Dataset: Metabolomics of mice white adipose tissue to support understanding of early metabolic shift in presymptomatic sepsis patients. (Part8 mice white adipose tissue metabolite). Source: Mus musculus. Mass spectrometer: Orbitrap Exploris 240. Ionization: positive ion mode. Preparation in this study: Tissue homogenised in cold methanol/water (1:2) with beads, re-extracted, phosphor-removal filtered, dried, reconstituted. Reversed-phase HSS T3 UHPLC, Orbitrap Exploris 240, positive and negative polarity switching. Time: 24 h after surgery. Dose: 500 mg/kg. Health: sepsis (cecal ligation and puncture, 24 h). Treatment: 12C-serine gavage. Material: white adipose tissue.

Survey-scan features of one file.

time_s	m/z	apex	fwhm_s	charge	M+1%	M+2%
431	141.102	1.1e5	60	-	-	-
431	308.936	8.2e4	17	-	-	-
431	308.195	2.0e5	3	-	-	-
431	241.191	1.3e5	3	-	-	-
431	253.142	8.6e4	19	-	-	-
432	621.393	4.6e5	3	2	66	-
432	228.149	3.6e5	3	-	-	-
432	320.171	1.7e5	3	-	-	-
432	99.080	1.5e5	7	-	-	-
432	197.117	1.4e5	20	-	-	-
432	255.122	1.1e5	6	-	-	-
432	297.204	8.3e4	7	-	-	-
432	474.327	7.1e4	3	-	-	-
432	149.961	7.0e4	3	-	-	-
432	152.107	7.0e4	3	-	-	-
433	643.406	4.1e5	3	2	66	-
433	117.091	3.8e5	5	-	-	-
433	434.275	3.0e5	3	1	36	-
433	111.092	2.1e5	65	-	-	-
433	175.133	1.6e5	5	-	-	-
433	139.112	1.5e5	12	-	-	-
433	207.099	1.5e5	12	-	-	-
433	233.175	9.6e4	5	-	-	-
433	83.060	9.3e4	102	-	-	-
433	101.096	9.0e4	51	-	-	-
433	300.202	7.0e4	5	-	-	-
433	290.160	6.7e4	5	-	-	-
433	288.922	6.7e4	3	-	-	-
433	233.115	3.8e5	3	-	-	-
433	207.159	3.2e5	5	-	-	-
433	145.101	2.2e5	3	-	-	-
433	665.921	2.0e5	3	-	-	-
433	121.101	1.0e5	35	-	-	-
433	419.316	1.0e5	104	-	-	-
433	327.008	7.2e4	4	-	-	-
434	101.060	4.7e5	5	-	-	-
434	235.154	2.6e5	4	-	-	-
434	687.433	2.4e5	3	-	-	-
434	131.107	1.8e5	4	-	-	-
434	257.137	1.2e5	5	-	-	-
434	239.126	1.1e5	12	-	-	-
434	205.086	1.0e5	6	-	-	-
434	180.102	9.8e4	3	-	-	-
434	295.152	8.2e4	3	-	-	-
434	135.117	7.3e4	5	-	-	-
435	127.015	6.1e5	3	-	-	-
435	121.050	4.7e5	3	-	-	-
435	98.984	3.9e5	3	-	-	-
435	225.148	1.3e5	5	-	-	-
435	163.112	1.1e5	6	-	-	-
435	295.211	1.0e5	3	-	-	-
435	210.110	1.0e5	6	-	-	-
435	279.102	7.1e4	5	-	-	-
436	181.071	6.1e5	4	-	-	-
436	189.037	4.8e5	3	-	-	-
436	193.122	2.3e5	3	-	-	-
436	284.295	8.5e4	7	-	-	-
437	163.060	6.0e5	4	-	-	-
437	223.130	5.9e5	3	-	-	-
437	133.101	5.6e5	3	-	-	-
437	179.961	5.6e5	3	-	-	-
437	202.144	4.7e5	3	-	-	-
437	93.070	3.6e5	3	-	-	-
437	142.123	2.3e5	3	-	-	-
437	183.138	1.9e5	3	-	-	-
437	203.128	6.0e5	3	-	-	-
437	189.112	6.0e5	3	-	-	-
437	171.102	5.1e5	3	-	-	-
437	265.035	4.9e5	3	-	-	-
437	123.117	4.0e5	13	-	-	-
438	861.852	3.9e5	4	-	-	-
439	862.148	3.7e5	5	-	-	-
439	837.282	3.6e5	4	-	-	-
439	83.085	5.5e5	4	-	-	-
439	154.123	4.6e5	4	-	-	-
440	173.117	5.5e5	6	-	-	-
440	861.994	3.3e5	5	-	-	-
440	837.395	2.7e5	5	-	-	-
440	814.222	2.6e5	6	-	-	-
443	186.149	5.6e5	5	-	-	-
443	165.127	4.9e5	3	-	-	-
443	215.164	3.9e5	3	-	-	-
443	341.243	3.9e5	3	-	-	-
443	796.999	3.0e5	7	-	-	-
444	113.096	5.2e5	5	-	-	-
444	570.340	4.4e5	4	-	-	-
444	85.065	3.9e5	4	-	-	-
444	265.035	3.8e5	3	-	-	-
444	840.903	2.2e5	6	-	-	-
445	187.133	4.0e5	3	-	-	-
446	222.112	1.8e5	19	-	-	-
446	163.061	1.7e5	13	-	-	-
447	277.128	4.2e5	3	-	-	-
447	219.138	3.6e5	3	-	-	-
447	767.098	2.1e5	5	-	-	-
449	219.047	5.3e5	3	-	-	-
449	331.209	2.4e5	3	-	-	-
449	255.157	5.8e5	3	-	-	-
449	155.143	3.9e5	3	-	-	-
449	215.164	2.1e5	3	-	-	-
450	770.835	5.5e5	3	-	-	-
450	121.101	1.9e5	6	-	-	-
451	642.531	3.6e5	3	-	-	-
451	237.148	1.5e5	3	-	-	-
451	125.096	1.4e5	5	-	-	-
452	293.196	5.5e5	4	-	-	-
452	101.060	2.7e5	40	-	-	-
452	304.176	2.0e5	3	-	-	-
452	215.128	2.0e5	3	-	-	-
452	269.138	1.8e5	3	-	-	-
453	88.021	4.8e5	3	-	-	-
453	100.076	2.8e5	17	-	-	-
453	241.142	2.0e5	5	-	-	-
453	230.175	3.9e5	3	-	-	-
453	211.133	2.1e5	34	-	-	-
453	223.169	1.9e5	13	-	-	-
454	249.112	4.2e5	3	-	-	-
455	392.233	4.6e5	3	-	-	-
455	315.134	4.0e5	3	-	-	-
455	209.116	2.7e5	6	-	-	-
455	640.390	5.6e5	3	-	-	-
455	179.143	3.5e5	9	-	-	-
456	215.164	2.5e5	7	-	-	-
457	74.060	1.9e5	20	-	-	-
457	196.169	1.7e5	8	-	-	-
457	308.900	1.5e5	16	-	-	-
457	417.265	5.1e5	3	-	-	-
457	238.179	4.1e5	5	-	-	-
457	225.110	3.9e5	3	-	-	-
457	217.143	3.9e5	3	-	-	-
457	185.117	3.8e5	14	-	-	-
457	97.065	1.7e5	10	-	-	-
457	153.091	1.5e5	3	-	-	-
458	121.101	1.7e5	4	-	-	-
458	267.925	1.3e5	6	-	-	-
459	88.022	2.8e5	3	-	-	-
459	326.163	2.7e5	5	-	-	-
459	549.343	6.0e5	3	-	-	-
459	571.357	4.6e5	3	-	-	-
459	226.141	1.6e5	14	-	-	-
460	241.141	5.8e5	3	-	-	-
460	187.133	4.7e5	4	-	-	-
460	593.369	3.3e5	3	-	-	-
460	271.190	2.5e5	7	-	-	-
460	173.117	2.2e5	5	-	-	-
460	311.183	2.2e5	5	-	-	-
460	229.143	1.7e5	3	-	-	-
460	118.979	1.7e5	17	-	-	-
460	237.148	1.5e5	7	-	-	-
460	217.106	1.5e5	6	-	-	-
461	337.116	6.0e5	3	-	-	-
461	137.096	3.3e5	5	-	-	-
461	209.115	3.2e5	3	-	-	-
461	201.148	3.2e5	8	-	-	-
461	256.191	3.1e5	5	-	-	-
461	240.196	2.4e5	4	-	-	-
461	123.080	2.2e5	41	-	-	-
461	251.200	1.9e5	6	-	-	-
461	117.091	1.8e5	6	-	-	-
461	392.228	1.6e5	3	-	-	-
461	245.100	1.5e5	6	-	-	-
461	119.086	1.3e5	4	-	-	-
461	261.110	3.1e5	3	-	-	-
461	536.406	2.4e5	3	-	-	-
461	153.127	2.2e5	5	-	-	-
461	231.159	1.7e5	4	-	-	-
461	221.154	1.2e5	5	-	-	-
462	239.128	3.1e5	3	-	-	-
462	381.298	2.4e5	9	-	-	-
462	194.116	1.9e5	17	-	-	-
462	365.303	1.6e5	3	-	-	-
462	278.888	1.5e5	5	-	-	-
463	235.169	2.7e5	5	-	-	-
464	273.110	5.6e5	3	-	-	-
464	200.165	4.8e5	3	-	-	-
464	267.195	4.8e5	5	-	-	-
464	198.185	3.9e5	3	-	-	-
465	199.180	5.1e5	4	-	-	-
465	287.149	4.2e5	3	-	-	-
465	85.065	2.5e5	10	-	-	-
465	139.112	2.3e5	19	-	-	-
465	141.091	2.1e5	17	-	-	-
466	203.086	4.9e5	8	-	-	-
466	151.148	3.7e5	4	-	-	-
466	133.101	2.9e5	3	-	-	-
466	121.101	1.8e5	15	-	-	-
467	127.112	4.8e5	4	-	-	-
467	658.287	4.6e5	3	-	-	-
467	97.101	3.6e5	4	-	-	-
467	130.159	2.4e5	82	-	-	-
467	116.107	1.8e5	65	-	-	-
467	617.356	4.2e5	3	-	-	-
467	279.093	3.1e5	3	-	-	-
467	221.154	2.3e5	13	-	-	-
468	195.138	4.3e5	7	-	-	-
468	217.144	2.7e5	3	-	-	-
468	130.963	1.4e5	59	-	-	-
469	175.112	5.4e5	3	-	-	-
469	191.164	5.0e5	3	-	-	-
469	259.130	4.9e5	3	-	-	-
